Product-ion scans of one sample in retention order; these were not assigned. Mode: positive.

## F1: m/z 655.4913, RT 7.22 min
123.090 1
173.112 2
191.158 3
269.212 1
303.220 1
319.215 4
321.171 1
337.263 2
339.180 1
357.193 1
375.242 2
652.495 2
653.476 12
655.492 100

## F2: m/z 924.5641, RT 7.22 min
163.986 5
206.000 14
228.066 6
290.027 33
308.038 15
326.050 100
327.054 12
330.085 5
599.503 20
600.508 9
621.485 12
719.464 13
888.545 8
924.563 42

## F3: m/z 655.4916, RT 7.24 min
173.112 1
191.158 1
269.213 1
301.202 1
319.213 4
320.217 1
321.174 1
337.262 2
338.266 1
375.242 2
376.245 1
652.498 1
653.476 8
655.491 100

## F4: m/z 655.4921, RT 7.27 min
173.110 2
191.160 4
303.220 3
317.197 5
319.214 6
337.264 4
339.181 2
375.241 4
652.470 4
653.476 45
655.491 100

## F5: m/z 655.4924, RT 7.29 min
191.160 6
317.197 6
319.213 5
653.477 100
655.491 59

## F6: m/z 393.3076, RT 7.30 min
134.071 5
171.095 4
183.095 5
197.113 5
199.093 5
224.138 5
241.144 5
253.144 16
267.160 6
268.168 100
269.172 23
393.307 63

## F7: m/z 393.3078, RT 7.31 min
183.096 4
197.114 4
199.092 4
224.139 6
241.142 5
253.143 20
267.160 8
268.168 100
269.172 27
393.308 59

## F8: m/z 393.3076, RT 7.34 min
69.036 8
171.097 5
173.074 8
209.113 6
211.129 5
223.130 8
224.142 10
241.142 6
253.143 19
267.160 5
268.168 100
269.172 28
391.397 13
393.307 56

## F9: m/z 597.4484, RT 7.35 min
195.080 3
303.219 3
317.197 45
318.201 9
319.212 5
597.448 100

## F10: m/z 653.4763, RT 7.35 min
109.072 1
123.089 1
173.110 1
191.159 1
269.214 1
303.222 1
317.197 10
318.202 2
337.264 1
339.183 1
373.227 3
650.479 1
651.497 3
653.476 100

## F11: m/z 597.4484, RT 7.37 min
195.079 2
317.197 44
318.201 11
319.211 3
597.448 100

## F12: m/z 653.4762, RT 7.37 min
173.111 1
191.158 1
277.205 1
285.208 1
303.219 1
317.198 11
318.202 2
337.263 2
339.182 1
373.226 3
374.230 1
650.487 1
651.492 2
653.476 100

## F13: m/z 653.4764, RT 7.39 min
173.110 1
191.159 2
269.211 1
301.200 1
317.198 21
318.202 7
319.209 2
337.262 3
373.228 6
374.232 2
650.488 3
650.540 2
651.497 4
653.476 100

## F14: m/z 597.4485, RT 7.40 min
109.071 3
191.158 5
195.079 3
317.197 51
318.200 11
318.268 14
319.210 4
319.268 4
320.284 11
321.287 4
335.296 4
337.315 3
595.437 5
597.447 100

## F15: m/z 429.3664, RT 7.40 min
95.055 11
135.055 10
135.092 11
149.073 14
163.091 23
165.069 100
166.072 10
175.089 11
191.086 21
205.102 19
219.117 13
426.363 11
427.296 22
429.364 16

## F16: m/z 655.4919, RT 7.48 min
109.073 1
135.090 1
173.111 1
191.158 1
285.208 1
317.198 1
319.213 7
320.216 2
321.225 1
337.264 1
375.243 2
652.504 1
653.475 4
655.491 100

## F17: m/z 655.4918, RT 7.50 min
95.056 1
173.111 2
187.127 1
191.157 1
269.211 1
319.213 17
320.218 3
337.264 3
338.266 1
339.278 1
375.243 4
652.493 1
653.471 3
655.491 100

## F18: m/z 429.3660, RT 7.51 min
131.059 6
137.069 6
149.074 12
163.090 17
165.068 100
166.072 13
175.089 7
177.069 24
187.090 8
191.086 19
205.103 20
219.121 9
426.367 7
429.367 17

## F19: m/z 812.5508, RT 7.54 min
116.043 8
184.051 9
263.225 6
339.183 11
357.195 27
358.195 8
373.190 11
599.503 100
600.507 40
601.507 6
673.409 35
674.413 17
675.420 11
809.537 7

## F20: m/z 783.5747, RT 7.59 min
184.052 100
185.056 16
186.057 6
779.587 5
780.587 10

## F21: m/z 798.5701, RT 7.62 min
146.958 59
184.052 100
276.254 26
558.525 15
576.533 13
595.473 20
599.504 33
600.503 21
617.455 66
618.458 24
741.450 41
742.453 15
795.560 12
798.579 14

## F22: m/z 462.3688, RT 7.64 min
123.091 1
143.048 2
434.375 1
446.336 1
447.337 1
460.389 12
462.369 100

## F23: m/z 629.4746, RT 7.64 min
191.084 4
191.159 3
193.098 2
317.199 10
318.201 2
335.247 3
343.215 3
373.227 2
491.305 4
493.327 2
626.484 2
627.439 4
627.490 4
629.475 100

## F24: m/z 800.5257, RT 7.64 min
146.958 88
184.053 78
207.980 12
276.255 14
595.472 25
596.479 12
600.508 24
617.455 100
618.458 45
619.458 12
741.449 65
742.450 27
798.570 14
800.526 91

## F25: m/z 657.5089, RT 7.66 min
191.159 7
303.215 3
317.198 6
321.229 10
353.200 4
354.204 3
381.316 3
382.320 3
383.334 12
655.493 60
657.507 100

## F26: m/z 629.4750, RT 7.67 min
191.083 10
191.160 4
193.101 6
317.198 24
318.203 7
343.217 12
344.217 4
373.225 5
491.307 9
493.323 5
626.485 7
627.444 12
627.491 10
629.474 100

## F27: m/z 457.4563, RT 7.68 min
81.037 18
95.055 43
97.070 17
109.072 100
111.089 7
123.088 13
127.083 7
191.158 7
397.335 9
403.419 8
414.369 16
425.357 6
454.361 7
455.372 7

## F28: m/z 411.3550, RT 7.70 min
95.055 18
109.037 15
112.047 29
121.037 100
121.075 15
122.042 17
124.049 24
133.074 15
135.090 12
147.056 24
161.074 12
257.028 13
409.341 17
411.351 22

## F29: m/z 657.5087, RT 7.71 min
109.073 2
135.091 2
191.159 2
269.211 3
317.199 4
321.228 7
377.258 2
381.319 4
382.328 2
383.333 8
384.334 1
654.509 1
655.499 16
657.508 100

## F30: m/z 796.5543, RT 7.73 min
100.046 8
146.957 26
184.052 34
263.223 8
595.475 9
599.503 100
600.508 44
601.507 11
617.453 32
618.460 12
657.411 9
741.450 23
742.453 7
793.579 6

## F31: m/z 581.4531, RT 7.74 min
109.071 5
121.075 10
205.175 11
272.198 5
301.201 100
302.206 26
303.216 27
304.220 8
304.250 9
306.269 8
578.483 8
579.441 7
579.489 7
581.451 15

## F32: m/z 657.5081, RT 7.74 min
191.159 3
205.175 2
271.226 2
303.219 2
321.229 14
322.231 2
337.264 2
339.283 2
377.259 2
381.315 3
383.334 8
654.486 2
655.505 8
657.507 100

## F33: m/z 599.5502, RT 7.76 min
319.299 10
320.284 100
321.287 21
323.184 9
325.202 10
337.311 25
338.316 4
406.301 5
599.547 9

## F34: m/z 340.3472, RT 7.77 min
69.035 3
70.032 3
84.050 6
95.054 4
191.157 2
322.339 18
323.336 3
340.348 100

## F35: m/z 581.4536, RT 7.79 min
121.074 16
149.109 6
205.176 23
272.200 12
301.202 100
302.205 20
303.216 28
304.221 7
318.209 6
578.510 8
581.453 6

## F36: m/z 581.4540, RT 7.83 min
121.074 6
191.158 8
205.177 9
282.264 4
301.202 100
302.203 13
303.218 26
304.221 4
330.238 8
578.490 10
579.459 5
581.455 24

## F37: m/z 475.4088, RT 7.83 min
76.045 6
123.054 4
145.005 9
163.089 3
165.068 6
177.034 32
178.043 3
195.046 4
198.106 3
472.380 4
473.311 5
473.337 5
473.391 5
475.409 100

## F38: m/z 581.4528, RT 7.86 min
301.201 100
302.204 24
303.217 31
304.221 7
330.228 9
579.437 5
581.451 12

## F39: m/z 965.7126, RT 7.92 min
335.209 3
492.376 1
653.476 4
654.477 2
655.484 1
685.467 2
686.469 1
961.699 1
962.695 1
963.697 1
965.713 100

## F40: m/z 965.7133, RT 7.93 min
335.209 5
336.217 1
491.372 1
492.370 1
505.351 1
599.504 1
653.476 6
654.481 3
685.465 2
686.477 1
961.696 1
962.709 1
963.706 1
965.713 100

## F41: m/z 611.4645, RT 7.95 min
173.111 4
191.159 4
323.187 4
331.213 46
332.220 10
335.174 5
459.315 6
475.315 5
477.327 13
608.419 12
608.495 7
609.426 8
609.487 5
611.464 100

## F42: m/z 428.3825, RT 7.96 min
95.054 1
98.032 2
109.072 1
112.048 13
113.050 1
121.077 1
124.048 15
125.053 1
138.067 2
147.093 1
165.068 2
201.144 1
426.391 1
428.382 100

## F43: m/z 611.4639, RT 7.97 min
191.158 5
244.138 5
323.187 4
326.258 4
331.215 52
332.218 11
337.260 4
475.317 4
477.327 7
608.421 10
608.506 4
609.414 7
609.488 6
611.463 100

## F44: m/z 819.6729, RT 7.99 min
137.107 4
220.017 6
253.179 5
299.187 7
301.204 10
302.206 3
317.200 5
599.510 3
621.486 3
816.030 3
816.537 3
817.576 6
817.654 15
819.672 100

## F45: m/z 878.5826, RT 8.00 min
188.071 5
220.018 11
279.060 5
286.054 5
304.067 5
575.502 100
576.505 40
577.510 9
794.537 6

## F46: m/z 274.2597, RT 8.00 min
102.061 4
106.058 5
205.086 3
212.222 3
218.097 6
230.119 3
230.232 2
254.225 2
256.250 22
257.252 3
272.219 4
274.260 100

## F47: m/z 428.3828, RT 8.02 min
85.066 2
109.071 2
112.048 18
123.055 1
124.049 19
125.051 2
135.092 3
138.066 3
147.094 2
163.088 1
165.068 8
177.072 2
191.087 2
428.383 100

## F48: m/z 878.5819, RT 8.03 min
188.072 4
220.019 8
279.060 5
286.057 4
575.502 100
576.506 42
577.508 10
875.647 4

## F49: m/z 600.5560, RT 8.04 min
252.253 11
264.253 44
265.239 23
266.242 6
282.266 100
283.269 21
300.278 49
301.282 11
318.288 6
564.536 19
565.537 8
582.545 62
583.549 30
600.555 7

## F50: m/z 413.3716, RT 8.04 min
95.055 6
97.035 58
109.036 100
110.039 8
123.054 10
123.090 5
133.076 5
149.108 7
163.088 5
173.111 5
177.106 7
255.195 6
395.358 8
413.372 55

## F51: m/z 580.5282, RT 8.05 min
121.074 7
135.091 10
245.210 6
250.237 14
262.238 100
263.244 23
264.250 8
280.250 8
282.265 11
300.219 15
303.218 15
544.511 9
577.473 19
578.486 23

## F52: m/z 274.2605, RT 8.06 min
88.045 7
102.066 6
106.056 6
191.065 4
256.249 17
274.260 100

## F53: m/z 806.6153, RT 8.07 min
189.117 1
207.980 1
357.196 1
673.405 2
803.603 1
804.612 1
806.616 100

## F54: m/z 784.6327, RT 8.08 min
184.053 28
259.228 18
276.255 100
277.257 23
294.266 11
328.310 18
424.372 18
586.554 37
587.558 14
588.568 8
597.484 6
604.565 20
605.569 10
766.620 9

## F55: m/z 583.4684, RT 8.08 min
109.073 4
191.158 10
262.235 9
276.254 5
300.215 9
303.218 13
306.268 84
307.264 12
324.280 12
325.280 5
580.462 7
581.380 4
581.474 24
583.469 100

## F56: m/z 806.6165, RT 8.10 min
207.981 1
357.194 1
496.319 1
673.402 1
803.619 1
806.617 100

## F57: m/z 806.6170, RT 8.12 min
147.020 1
189.119 2
207.979 3
315.146 1
337.265 3
357.193 2
599.504 1
619.469 1
621.490 1
671.401 2
673.398 2
803.604 4
804.600 3
806.617 100

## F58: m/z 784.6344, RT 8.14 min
175.101 8
184.052 100
185.056 8
276.254 41
277.260 9
337.268 8
586.553 14
597.488 23
598.490 10
599.505 43
600.508 18
645.450 9
781.577 10
782.586 15

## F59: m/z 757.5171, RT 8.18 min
95.056 5
154.987 5
245.210 5
263.223 12
337.265 8
599.503 100
600.506 45
601.509 9

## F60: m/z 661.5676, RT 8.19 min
95.056 5
137.107 5
173.112 4
279.219 12
381.317 5
383.334 100
384.337 30
385.342 5
659.524 7
661.561 6

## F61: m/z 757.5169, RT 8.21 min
95.055 5
154.987 4
263.221 11
337.263 7
599.502 100
600.507 40
601.510 10

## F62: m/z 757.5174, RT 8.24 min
95.055 5
109.072 5
123.091 7
263.222 18
337.264 7
599.504 100
600.506 46
601.508 9

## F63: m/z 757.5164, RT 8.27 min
81.038 4
95.055 5
135.091 4
245.208 4
263.220 14
337.264 8
599.504 100
600.506 47
601.507 10

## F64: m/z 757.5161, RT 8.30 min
109.072 5
154.987 6
263.223 11
337.262 8
599.502 100
600.506 43
601.507 11

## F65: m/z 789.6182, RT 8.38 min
124.060 13
175.102 100
176.105 15
261.206 12
335.246 15
337.265 16
339.183 8
357.195 9
599.505 24
600.506 10
601.512 6
657.410 12
786.626 7
789.618 10

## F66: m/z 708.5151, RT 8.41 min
163.986 9
439.201 11
495.262 73
496.267 21
547.473 6
551.327 93
552.329 36
553.334 8
607.391 100
608.394 42
609.395 10
663.454 80
664.457 44
665.460 8

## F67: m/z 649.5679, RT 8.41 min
95.055 5
137.107 4
279.218 10
371.333 100
372.338 31
647.525 6

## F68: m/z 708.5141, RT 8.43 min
439.198 14
495.262 78
496.266 26
497.270 5
551.327 96
552.331 41
553.333 6
607.391 100
608.395 44
609.397 9
663.455 81
664.458 42
665.461 9

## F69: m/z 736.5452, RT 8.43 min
74.063 100
459.339 13
461.198 52
495.262 16
551.326 23
552.326 10
597.485 25
598.494 11
607.391 28
608.395 10
663.455 20
664.455 8
733.576 8
734.572 7

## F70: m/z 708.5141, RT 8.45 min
439.198 14
440.201 4
495.262 78
496.265 25
497.268 5
551.327 100
552.330 39
553.334 6
607.390 98
608.395 47
609.396 9
663.454 81
664.458 41
665.462 10

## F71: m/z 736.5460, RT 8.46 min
74.063 100
76.044 13
163.986 11
459.341 24
461.200 57
495.263 29
551.327 39
552.329 10
597.488 19
607.391 38
608.392 11
663.452 31
664.455 14
733.580 13

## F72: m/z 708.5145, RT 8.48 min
439.198 13
495.263 79
496.267 27
497.269 5
551.327 100
552.330 39
553.335 7
607.391 100
608.395 46
609.398 9
663.456 87
664.459 45
665.461 10

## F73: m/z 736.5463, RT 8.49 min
74.063 100
76.042 15
457.321 15
459.342 32
461.199 51
495.264 33
551.326 35
552.330 14
595.470 13
597.491 15
607.392 40
608.395 19
663.453 37
664.456 19

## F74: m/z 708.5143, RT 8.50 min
439.198 14
495.263 80
496.266 27
497.270 4
551.327 100
552.331 37
553.333 7
607.391 100
608.394 47
609.399 9
663.455 84
664.459 48
665.461 10

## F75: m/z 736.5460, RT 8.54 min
74.063 100
163.986 20
457.324 32
459.340 48
460.345 13
461.200 55
495.264 32
551.326 38
552.329 13
595.473 14
607.390 44
608.395 15
663.458 33
664.455 12

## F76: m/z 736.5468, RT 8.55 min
74.063 100
76.042 16
163.986 29
457.323 63
459.338 40
461.199 75
495.266 23
551.326 27
573.488 15
595.470 19
597.486 15
607.396 30
663.457 23
733.467 15

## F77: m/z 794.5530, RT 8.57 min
132.076 20
321.173 15
339.182 22
341.200 13
357.193 100
358.197 20
493.325 11
495.264 25
551.328 30
607.392 36
608.396 17
657.407 15
663.459 38
664.460 14

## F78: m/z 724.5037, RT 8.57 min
495.264 12
551.327 13
552.330 5
601.509 8
607.394 14
623.493 14
663.452 6
685.438 100
686.441 43
687.440 5
721.470 6
722.465 5

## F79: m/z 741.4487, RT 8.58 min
124.911 5
142.922 6
457.324 4
458.328 4
459.338 3
460.344 2
461.199 44
462.203 12
597.490 5
598.490 3
599.502 5
738.599 2
739.587 8
741.448 100

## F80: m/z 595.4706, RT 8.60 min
177.142 8
191.159 39
270.204 11
271.216 10
303.218 17
315.218 100
316.219 22
358.322 32
359.325 8
575.493 13
592.498 89
593.496 68
593.578 8
595.469 38

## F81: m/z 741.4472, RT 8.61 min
124.910 8
142.924 5
459.338 6
460.344 3
461.200 39
462.201 10
463.201 2
597.487 5
599.505 6
600.503 2
738.574 3
738.635 2
739.587 15
741.446 100

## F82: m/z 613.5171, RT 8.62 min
460.409 2
461.391 56
462.394 20
463.398 3
610.514 12
611.512 8
613.518 100

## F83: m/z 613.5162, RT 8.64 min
107.057 4
135.093 3
263.238 5
313.263 4
321.174 4
339.181 3
461.391 65
462.399 19
529.457 4
575.497 6
577.520 4
610.512 16
611.516 13
613.516 100

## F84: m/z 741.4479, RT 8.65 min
124.910 6
142.923 9
458.328 7
459.338 12
460.341 5
461.199 35
462.202 7
597.489 12
598.491 9
599.501 8
738.569 6
738.616 5
739.586 49
741.447 100

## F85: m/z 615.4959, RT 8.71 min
132.080 2
165.069 3
282.268 2
299.189 2
301.202 2
318.268 2
320.290 2
461.399 3
577.509 2
612.514 4
613.513 8
615.496 100

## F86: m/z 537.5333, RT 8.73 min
281.282 15
282.266 100
283.269 20
299.294 23
300.296 7

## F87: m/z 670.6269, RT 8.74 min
320.284 65
321.287 17
334.302 6
391.364 4
670.626 100

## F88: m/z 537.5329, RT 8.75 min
256.251 7
281.280 12
282.266 100
283.268 17
299.293 20
311.284 4

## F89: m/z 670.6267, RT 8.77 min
282.265 2
320.284 49
321.287 11
334.304 3
391.359 4
667.529 2
670.626 100

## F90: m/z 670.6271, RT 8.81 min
282.268 3
320.284 63
321.286 13
334.297 3
391.361 3
653.601 3
654.605 4
667.540 3
668.527 3
670.626 100

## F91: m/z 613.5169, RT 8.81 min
313.261 4
337.266 7
338.273 3
461.392 61
462.397 17
613.517 100

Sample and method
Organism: Asterophora lycoperdoides
Acquired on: impact HD
Study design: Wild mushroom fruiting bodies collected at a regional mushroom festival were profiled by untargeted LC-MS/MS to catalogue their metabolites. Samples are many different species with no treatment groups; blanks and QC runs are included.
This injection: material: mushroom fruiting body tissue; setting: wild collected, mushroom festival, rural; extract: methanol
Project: Mount Pisgah Mushrooms 2019 Samples
